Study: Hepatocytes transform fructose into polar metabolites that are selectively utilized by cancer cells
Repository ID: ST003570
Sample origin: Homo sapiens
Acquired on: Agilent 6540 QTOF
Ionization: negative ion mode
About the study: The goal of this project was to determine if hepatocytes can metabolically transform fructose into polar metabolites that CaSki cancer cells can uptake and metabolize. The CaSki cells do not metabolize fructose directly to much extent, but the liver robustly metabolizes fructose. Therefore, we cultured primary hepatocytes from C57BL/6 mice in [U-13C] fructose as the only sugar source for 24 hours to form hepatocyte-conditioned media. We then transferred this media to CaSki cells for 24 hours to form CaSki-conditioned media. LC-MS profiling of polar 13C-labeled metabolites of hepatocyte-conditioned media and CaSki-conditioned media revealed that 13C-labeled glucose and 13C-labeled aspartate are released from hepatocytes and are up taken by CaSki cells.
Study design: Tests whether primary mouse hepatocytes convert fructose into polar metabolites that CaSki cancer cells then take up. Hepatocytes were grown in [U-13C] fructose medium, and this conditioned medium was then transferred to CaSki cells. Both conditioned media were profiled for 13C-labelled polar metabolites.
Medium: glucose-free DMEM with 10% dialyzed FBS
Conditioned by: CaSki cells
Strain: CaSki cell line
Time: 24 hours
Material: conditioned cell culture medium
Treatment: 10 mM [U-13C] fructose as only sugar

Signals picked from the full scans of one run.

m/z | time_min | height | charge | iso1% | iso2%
290.998 | 5.49 | 6.7e2 | - | - | -
972.149 | 5.49 | 6.2e2 | - | - | -
325.191 | 5.51 | 1.3e3 | - | - | -
356.924 | 5.51 | 1.2e3 | - | - | -
150.096 | 5.51 | 1.1e3 | - | - | -
358.925 | 5.51 | 8.4e2 | - | - | -
176.965 | 5.51 | 8.2e2 | - | - | -
719.600 | 5.51 | 7.8e2 | - | - | -
357.924 | 5.51 | 6.8e2 | - | - | -
131.090 | 5.51 | 6.4e2 | - | - | -
319.995 | 5.51 | 5.9e2 | - | - | -
225.031 | 5.53 | 1.7e3 | - | - | -
332.156 | 5.53 | 1.2e3 | - | - | -
311.169 | 5.53 | 1.1e3 | - | - | -
80.975 | 5.53 | 1.1e3 | - | - | -
355.921 | 5.53 | 8.6e2 | - | - | -
240.797 | 5.53 | 8.3e2 | - | - | -
130.005 | 5.53 | 6.9e2 | - | - | -
244.795 | 5.53 | 6.8e2 | - | - | -
115.077 | 5.53 | 5.4e2 | - | - | -
139.043 | 5.54 | 1.7e3 | - | - | -
138.863 | 5.54 | 1.0e3 | - | - | -
307.112 | 5.54 | 8.8e2 | - | - | -
170.858 | 5.54 | 8.3e2 | - | - | -
171.005 | 5.54 | 7.6e2 | - | - | -
260.763 | 5.54 | 7.3e2 | - | - | -
334.972 | 5.54 | 7.1e2 | - | - | -
164.012 | 5.54 | 6.3e2 | - | - | -
484.885 | 5.54 | 6.0e2 | - | - | -
241.062 | 5.58 | 1.8e3 | - | - | -
251.947 | 5.58 | 1.7e3 | - | - | -
119.949 | 5.58 | 1.0e3 | - | - | -
380.909 | 5.58 | 9.2e2 | - | - | -
313.913 | 5.59 | 1.6e3 | - | - | -
259.131 | 5.59 | 1.2e3 | - | - | -
237.126 | 5.59 | 1.1e3 | - | - | -
690.383 | 5.59 | 6.1e2 | - | - | -
542.524 | 5.59 | 5.5e2 | - | - | -
232.066 | 5.61 | 1.3e3 | - | - | -
242.793 | 5.61 | 1.1e3 | - | - | -
207.078 | 5.61 | 8.9e2 | - | - | -
438.974 | 5.61 | 7.5e2 | - | - | -
137.940 | 5.61 | 6.9e2 | - | - | -
350.865 | 5.61 | 6.6e2 | - | - | -
464.595 | 5.61 | 6.5e2 | - | - | -
253.946 | 5.63 | 1.6e3 | - | - | -
106.006 | 5.63 | 1.5e3 | - | - | -
294.181 | 5.63 | 1.3e3 | - | - | -
158.998 | 5.63 | 1.0e3 | - | - | -
328.174 | 5.63 | 9.7e2 | - | - | -
334.918 | 5.63 | 8.5e2 | - | - | -
199.171 | 5.63 | 6.0e2 | - | - | -
616.449 | 5.63 | 5.5e2 | - | - | -
119.032 | 5.63 | 5.4e2 | - | - | -
198.956 | 5.64 | 1.8e3 | - | - | -
144.985 | 5.64 | 1.3e3 | - | - | -
316.726 | 5.64 | 1.0e3 | - | - | -
169.022 | 5.64 | 8.3e2 | - | - | -
538.525 | 5.64 | 6.6e2 | - | - | -
55.038 | 5.64 | 6.4e2 | - | - | -
140.984 | 5.66 | 1.2e3 | - | - | -
188.988 | 5.66 | 7.5e2 | - | - | -
540.526 | 5.66 | 7.2e2 | - | - | -
299.976 | 5.66 | 6.3e2 | - | - | -
418.188 | 5.66 | 6.0e2 | - | - | -
719.586 | 5.66 | 5.6e2 | - | - | -
144.980 | 5.68 | 1.8e3 | - | - | -
273.096 | 5.68 | 1.2e3 | - | - | -
53.059 | 5.68 | 6.6e2 | - | - | -
101.063 | 5.68 | 6.1e2 | - | - | -
737.597 | 5.68 | 5.8e2 | - | - | -
284.270 | 5.69 | 1.4e3 | - | - | -
218.971 | 5.69 | 1.3e3 | - | - | -
332.701 | 5.69 | 1.1e3 | - | - | -
162.075 | 5.69 | 9.7e2 | - | - | -
236.933 | 5.69 | 7.7e2 | - | - | -
162.958 | 5.69 | 7.2e2 | - | - | -
488.969 | 5.69 | 5.7e2 | - | - | -
198.959 | 5.71 | 1.5e3 | - | - | -
262.041 | 5.71 | 1.2e3 | - | - | -
138.862 | 5.71 | 9.5e2 | - | - | -
307.115 | 5.71 | 9.3e2 | - | - | -
211.936 | 5.71 | 8.2e2 | - | - | -
542.516 | 5.71 | 6.5e2 | - | - | -
314.729 | 5.71 | 6.1e2 | - | - | -
199.961 | 5.71 | 5.6e2 | - | - | -
288.977 | 5.73 | 8.7e2 | - | - | -
155.046 | 5.73 | 7.1e2 | - | - | -
71.017 | 5.73 | 5.8e2 | - | - | -
690.384 | 5.73 | 5.6e2 | - | - | -
188.984 | 5.74 | 1.0e3 | - | - | -
167.022 | 5.76 | 1.2e3 | - | - | -
95.988 | 5.76 | 9.7e2 | - | - | -
227.204 | 5.76 | 7.0e2 | - | - | -
480.566 | 5.76 | 6.4e2 | - | - | -
956.169 | 5.76 | 6.1e2 | - | - | -
205.079 | 5.78 | 1.9e3 | - | - | -
212.927 | 5.78 | 8.5e2 | - | - | -
307.119 | 5.78 | 8.1e2 | - | - | -
56.998 | 5.78 | 5.8e2 | - | - | -
178.847 | 5.79 | 9.3e2 | - | - | -
149.005 | 5.79 | 7.6e2 | - | - | -
138.924 | 5.79 | 7.1e2 | - | - | -
390.658 | 5.79 | 6.0e2 | - | - | -
322.979 | 5.79 | 5.6e2 | - | - | -
186.832 | 5.81 | 1.8e3 | - | - | -
417.186 | 5.81 | 1.2e3 | - | - | -
334.699 | 5.81 | 1.1e3 | - | - | -
735.584 | 5.81 | 1.1e3 | - | - | -
318.724 | 5.81 | 1.0e3 | - | - | -
170.998 | 5.81 | 8.2e2 | - | - | -
316.732 | 5.81 | 7.8e2 | - | - | -
258.924 | 5.81 | 7.5e2 | - | - | -
466.594 | 5.81 | 7.4e2 | - | - | -
380.914 | 5.83 | 7.8e2 | - | - | -
464.594 | 5.83 | 7.7e2 | - | - | -
392.657 | 5.83 | 7.1e2 | - | - | -
357.923 | 5.83 | 6.9e2 | - | - | -
240.999 | 5.83 | 6.9e2 | - | - | -
332.159 | 5.83 | 6.7e2 | - | - | -
193.983 | 5.83 | 5.7e2 | - | - | -
333.920 | 5.84 | 1.4e3 | - | - | -
169.022 | 5.84 | 8.8e2 | - | - | -
614.457 | 5.84 | 6.5e2 | - | - | -
154.086 | 5.86 | 9.4e2 | - | - | -
122.001 | 5.86 | 7.7e2 | - | - | -
325.188 | 5.88 | 1.1e3 | - | - | -
130.093 | 5.88 | 7.9e2 | - | - | -
142.017 | 5.88 | 7.3e2 | - | - | -
330.704 | 5.88 | 7.2e2 | - | - | -
482.567 | 5.88 | 6.8e2 | - | - | -
287.922 | 5.88 | 5.8e2 | - | - | -
253.944 | 5.89 | 1.7e3 | - | - | -
92.036 | 5.89 | 8.0e2 | - | - | -
247.070 | 5.89 | 7.3e2 | - | - | -
270.068 | 5.91 | 1.1e3 | - | - | -
277.944 | 5.91 | 8.0e2 | - | - | -
408.633 | 5.91 | 6.9e2 | - | - | -
218.968 | 5.92 | 9.4e2 | - | - | -
380.907 | 5.92 | 6.6e2 | - | - | -
334.696 | 5.94 | 1.3e3 | - | - | -
188.980 | 5.94 | 9.5e2 | - | - | -
197.966 | 5.94 | 9.3e2 | - | - | -
199.965 | 5.94 | 8.3e2 | - | - | -
240.797 | 5.94 | 7.3e2 | - | - | -
433.897 | 5.94 | 6.7e2 | - | - | -
556.494 | 5.94 | 6.4e2 | - | - | -
336.694 | 5.94 | 5.9e2 | - | - | -
672.415 | 5.94 | 5.6e2 | - | - | -
200.957 | 5.96 | 1.3e3 | - | - | -
328.174 | 5.96 | 8.2e2 | - | - | -
406.635 | 5.96 | 7.1e2 | - | - | -
260.767 | 5.97 | 9.4e2 | - | - | -
166.061 | 5.97 | 9.2e2 | - | - | -
494.974 | 5.97 | 9.0e2 | - | - | -
275.077 | 5.99 | 1.8e3 | - | - | -
135.946 | 5.99 | 1.7e3 | - | - | -
142.976 | 5.99 | 1.6e3 | - | - | -
356.919 | 5.99 | 1.3e3 | - | - | -
172.965 | 5.99 | 8.4e2 | - | - | -
195.981 | 5.99 | 8.0e2 | - | - | -
95.984 | 6.01 | 1.2e3 | - | - | -
130.088 | 6.01 | 1.1e3 | - | - | -
392.650 | 6.01 | 7.3e2 | - | - | -
321.989 | 6.01 | 6.9e2 | - | - | -
358.910 | 6.01 | 6.7e2 | - | - | -
300.754 | 6.01 | 6.4e2 | - | - | -
87.974 | 6.02 | 1.5e3 | - | - | -
144.983 | 6.02 | 1.5e3 | - | - | -
152.885 | 6.02 | 1.4e3 | - | - | -
258.768 | 6.02 | 1.4e3 | - | - | -
150.890 | 6.02 | 1.2e3 | - | - | -
294.186 | 6.02 | 1.1e3 | - | - | -
318.722 | 6.02 | 8.9e2 | - | - | -
277.078 | 6.02 | 8.0e2 | - | - | -
490.967 | 6.02 | 6.9e2 | - | - | -
125.948 | 6.02 | 6.3e2 | - | - | -
275.083 | 6.04 | 1.6e3 | - | - | -
169.101 | 6.04 | 1.5e3 | - | - | -
191.023 | 6.04 | 1.3e3 | - | - | -
230.995 | 6.04 | 1.3e3 | - | - | -
276.936 | 6.04 | 1.3e3 | - | - | -
89.971 | 6.04 | 1.2e3 | - | - | -
178.843 | 6.04 | 1.0e3 | - | - | -
236.931 | 6.04 | 1.0e3 | - | - | -
258.926 | 6.04 | 9.6e2 | - | - | -
544.973 | 6.04 | 8.7e2 | - | - | -
203.089 | 6.04 | 8.4e2 | - | - | -
433.902 | 6.04 | 7.8e2 | - | - | -
170.999 | 6.04 | 7.5e2 | - | - | -
594.967 | 6.04 | 7.3e2 | - | - | -
176.893 | 6.04 | 6.2e2 | - | - | -
140.981 | 6.06 | 1.8e3 | - | - | -
144.989 | 6.06 | 1.4e3 | - | - | -
332.699 | 6.06 | 1.2e3 | - | - | -
170.857 | 6.06 | 1.1e3 | - | - | -
278.942 | 6.06 | 9.9e2 | - | - | -
364.893 | 6.06 | 9.4e2 | - | - | -
199.959 | 6.06 | 9.4e2 | - | - | -
315.908 | 6.06 | 8.6e2 | - | - | -
193.987 | 6.06 | 8.2e2 | - | - | -
299.970 | 6.06 | 6.6e2 | - | - | -
524.552 | 6.06 | 6.4e2 | - | - | -
314.731 | 6.06 | 6.4e2 | - | - | -
440.876 | 6.06 | 6.2e2 | - | - | -
356.921 | 6.07 | 1.5e3 | - | - | -
91.021 | 6.07 | 1.0e3 | - | - | -
136.036 | 6.07 | 1.0e3 | - | - | -
334.921 | 6.07 | 9.8e2 | - | - | -
193.980 | 6.07 | 8.3e2 | - | - | -
121.030 | 6.07 | 8.1e2 | - | - | -
542.518 | 6.07 | 5.6e2 | - | - | -
290.995 | 6.07 | 5.4e2 | - | - | -
212.933 | 6.09 | 1.8e3 | - | - | -
74.940 | 6.09 | 1.4e3 | - | - | -
333.920 | 6.09 | 1.4e3 | - | - | -
257.942 | 6.09 | 1.1e3 | - | - | -
328.176 | 6.09 | 1.1e3 | - | - | -
197.970 | 6.09 | 1.1e3 | - | - | -
336.904 | 6.09 | 1.0e3 | - | - | -
238.986 | 6.09 | 8.5e2 | - | - | -
207.071 | 6.09 | 8.3e2 | - | - | -
201.111 | 6.09 | 8.2e2 | - | - | -
355.920 | 6.09 | 7.8e2 | - | - | -
438.971 | 6.09 | 7.8e2 | - | - | -
119.945 | 6.09 | 7.4e2 | - | - | -
482.560 | 6.09 | 7.1e2 | - | - | -
92.035 | 6.09 | 7.1e2 | - | - | -
169.099 | 6.11 | 1.5e3 | - | - | -
108.989 | 6.11 | 1.1e3 | - | - | -
210.039 | 6.11 | 9.4e2 | - | - | -
245.108 | 6.11 | 8.5e2 | - | - | -
466.589 | 6.11 | 6.8e2 | - | - | -
200.059 | 6.11 | 6.3e2 | - | - | -
674.411 | 6.11 | 5.6e2 | - | - | -
176.963 | 6.12 | 1.8e3 | - | - | -
166.058 | 6.12 | 1.1e3 | - | - | -
173.972 | 6.12 | 1.0e3 | - | - | -
171.832 | 6.12 | 9.8e2 | - | - | -
280.984 | 6.12 | 9.0e2 | - | - | -
540.524 | 6.12 | 7.9e2 | - | - | -
614.460 | 6.12 | 5.6e2 | - | - | -
60.011 | 6.12 | 5.5e2 | - | - | -
325.191 | 6.14 | 1.2e3 | - | - | -
111.012 | 6.14 | 1.1e3 | - | - | -
200.955 | 6.14 | 1.1e3 | - | - | -
380.906 | 6.14 | 9.2e2 | - | - | -
238.110 | 6.14 | 8.9e2 | - | - | -
616.456 | 6.14 | 5.4e2 | - | - | -
294.181 | 6.16 | 1.5e3 | - | - | -
167.837 | 6.16 | 1.2e3 | - | - | -
198.060 | 6.16 | 9.7e2 | - | - | -
278.939 | 6.16 | 9.2e2 | - | - | -
956.167 | 6.16 | 6.5e2 | - | - | -
672.417 | 6.16 | 5.5e2 | - | - | -
276.095 | 6.17 | 1.3e3 | - | - | -
275.088 | 6.17 | 1.1e3 | - | - | -
408.627 | 6.17 | 9.3e2 | - | - | -
133.051 | 6.17 | 9.2e2 | - | - | -
335.232 | 6.17 | 8.5e2 | - | - | -
175.965 | 6.17 | 7.9e2 | - | - | -
419.183 | 6.19 | 1.4e3 | - | - | -
418.185 | 6.19 | 1.2e3 | - | - | -
218.973 | 6.19 | 1.2e3 | - | - | -
367.249 | 6.19 | 7.7e2 | - | - | -
350.873 | 6.19 | 7.1e2 | - | - | -
392.655 | 6.19 | 7.0e2 | - | - | -
556.493 | 6.19 | 5.8e2 | - | - | -
294.186 | 6.21 | 1.2e3 | - | - | -
328.173 | 6.21 | 1.2e3 | - | - | -
155.050 | 6.21 | 1.2e3 | - | - | -
719.594 | 6.21 | 8.4e2 | - | - | -
222.061 | 6.22 | 1.8e3 | - | - | -
737.586 | 6.22 | 1.3e3 | - | - | -
195.043 | 6.22 | 1.1e3 | - | - | -
256.772 | 6.22 | 9.7e2 | - | - | -
137.040 | 6.22 | 7.0e2 | - | - | -
130.090 | 6.22 | 5.9e2 | - | - | -
171.004 | 6.24 | 1.2e3 | - | - | -
238.988 | 6.24 | 1.0e3 | - | - | -
271.069 | 6.24 | 1.0e3 | - | - | -
388.979 | 6.24 | 1.0e3 | - | - | -
212.029 | 6.24 | 8.6e2 | - | - | -
380.915 | 6.24 | 8.2e2 | - | - | -
378.008 | 6.24 | 7.7e2 | - | - | -
255.940 | 6.24 | 6.4e2 | - | - | -
468.587 | 6.24 | 5.9e2 | - | - | -
337.905 | 6.24 | 5.4e2 | - | - | -
736.591 | 6.26 | 1.6e3 | - | - | -
198.054 | 6.26 | 9.5e2 | - | - | -
171.063 | 6.26 | 8.8e2 | - | - | -
126.907 | 6.26 | 6.5e2 | - | - | -
455.987 | 6.26 | 6.1e2 | - | - | -
644.967 | 6.26 | 5.5e2 | - | - | -
354.010 | 6.27 | 1.4e3 | - | - | -
395.280 | 6.27 | 1.0e3 | - | - | -
165.039 | 6.27 | 9.1e2 | - | - | -
268.899 | 6.27 | 6.5e2 | - | - | -
270.068 | 6.27 | 6.1e2 | - | - | -
294.992 | 6.29 | 1.8e3 | - | - | -
153.052 | 6.29 | 1.6e3 | - | - | -
123.906 | 6.29 | 1.0e3 | - | - | -
197.959 | 6.29 | 7.5e2 | - | - | -
240.799 | 6.29 | 7.5e2 | - | - | -
972.146 | 6.29 | 7.2e2 | - | - | -
488.967 | 6.29 | 6.7e2 | - | - | -
686.385 | 6.29 | 5.8e2 | - | - | -
365.250 | 6.31 | 1.8e3 | - | - | -
255.038 | 6.31 | 1.6e3 | - | - | -
325.186 | 6.31 | 1.4e3 | - | - | -
247.069 | 6.31 | 1.0e3 | - | - | -
324.979 | 6.31 | 9.4e2 | - | - | -
219.059 | 6.31 | 8.9e2 | - | - | -
438.967 | 6.31 | 8.4e2 | - | - | -
542.517 | 6.31 | 7.8e2 | - | - | -
278.152 | 6.31 | 7.3e2 | - | - | -
738.589 | 6.31 | 7.0e2 | - | - | -
281.129 | 6.31 | 6.7e2 | - | - | -
300.755 | 6.31 | 6.3e2 | - | - | -
692.389 | 6.31 | 5.8e2 | - | - | -
294.181 | 6.32 | 1.2e3 | - | - | -
338.975 | 6.32 | 1.0e3 | - | - | -
319.994 | 6.32 | 8.5e2 | - | - | -
688.391 | 6.32 | 7.2e2 | - | - | -
594.974 | 6.32 | 6.9e2 | - | - | -
650.141 | 6.32 | 5.9e2 | - | - | -
351.019 | 6.34 | 1.1e3 | - | - | -
395.284 | 6.34 | 9.9e2 | - | - | -
212.032 | 6.34 | 8.3e2 | - | - | -
480.566 | 6.34 | 7.3e2 | - | - | -
316.727 | 6.36 | 1.0e3 | - | - | -
318.727 | 6.36 | 9.2e2 | - | - | -
388.972 | 6.36 | 8.3e2 | - | - | -
61.058 | 6.36 | 6.6e2 | - | - | -
380.907 | 6.36 | 6.6e2 | - | - | -
310.138 | 6.36 | 6.2e2 | - | - | -
737.589 | 6.37 | 1.3e3 | - | - | -
167.840 | 6.37 | 1.1e3 | - | - | -
180.043 | 6.37 | 5.5e2 | - | - | -
257.939 | 6.39 | 1.2e3 | - | - | -
334.696 | 6.39 | 1.1e3 | - | - | -
178.845 | 6.39 | 1.0e3 | - | - | -
150.098 | 6.39 | 8.6e2 | - | - | -
256.245 | 6.39 | 7.5e2 | - | - | -
482.564 | 6.39 | 6.3e2 | - | - | -
410.630 | 6.39 | 5.8e2 | - | - | -
690.389 | 6.39 | 5.6e2 | - | - | -
158.999 | 6.41 | 1.2e3 | - | - | -
332.157 | 6.41 | 1.2e3 | - | - | -
175.968 | 6.41 | 1.1e3 | - | - | -
332.699 | 6.41 | 9.3e2 | - | - | -
290.054 | 6.41 | 7.8e2 | - | - | -
319.096 | 6.41 | 6.4e2 | - | - | -
390.985 | 6.41 | 6.4e2 | - | - | -
196.064 | 6.42 | 1.3e3 | - | - | -
89.970 | 6.42 | 9.5e2 | - | - | -
111.017 | 6.42 | 9.2e2 | - | - | -
244.785 | 6.42 | 6.6e2 | - | - | -
390.893 | 6.42 | 6.0e2 | - | - | -
132.996 | 6.44 | 1.9e3 | - | - | -
53.040 | 6.44 | 1.7e3 | - | - | -
259.129 | 6.44 | 1.5e3 | - | - | -
142.976 | 6.44 | 1.4e3 | - | - | -
123.023 | 6.44 | 1.3e3 | - | - | -
164.017 | 6.44 | 1.3e3 | - | - | -
80.975 | 6.44 | 1.2e3 | - | - | -
311.171 | 6.44 | 9.7e2 | - | - | -
334.700 | 6.44 | 9.6e2 | - | - | -
170.855 | 6.44 | 9.1e2 | - | - | -
388.976 | 6.44 | 8.9e2 | - | - | -
239.139 | 6.44 | 7.7e2 | - | - | -
150.887 | 6.44 | 7.5e2 | - | - | -
121.033 | 6.44 | 5.9e2 | - | - | -
172.900 | 6.44 | 5.8e2 | - | - | -
180.836 | 6.44 | 5.5e2 | - | - | -
135.941 | 6.46 | 1.4e3 | - | - | -
275.099 | 6.46 | 1.1e3 | - | - | -
419.177 | 6.46 | 1.1e3 | - | - | -
195.039 | 6.46 | 1.0e3 | - | - | -
207.072 | 6.46 | 9.4e2 | - | - | -
197.967 | 6.46 | 8.9e2 | - | - | -
239.065 | 6.46 | 8.3e2 | - | - | -
200.070 | 6.46 | 7.4e2 | - | - | -
149.048 | 6.46 | 7.2e2 | - | - | -
314.729 | 6.46 | 6.7e2 | - | - | -
176.897 | 6.46 | 6.0e2 | - | - | -
199.074 | 6.47 | 1.5e3 | - | - | -
87.973 | 6.47 | 1.3e3 | - | - | -
342.101 | 6.47 | 1.2e3 | - | - | -
587.141 | 6.47 | 1.2e3 | - | - | -
232.924 | 6.47 | 1.1e3 | - | - | -
1019.316 | 6.47 | 9.6e2 | - | - | -
218.044 | 6.47 | 8.4e2 | - | - | -
55.039 | 6.47 | 8.3e2 | - | - | -
260.764 | 6.47 | 7.6e2 | - | - | -
119.946 | 6.47 | 7.5e2 | - | - | -
117.016 | 6.47 | 6.9e2 | - | - | -
291.212 | 6.47 | 5.5e2 | - | - | -
169.100 | 6.49 | 1.6e3 | - | - | -
104.002 | 6.49 | 1.4e3 | - | - | -
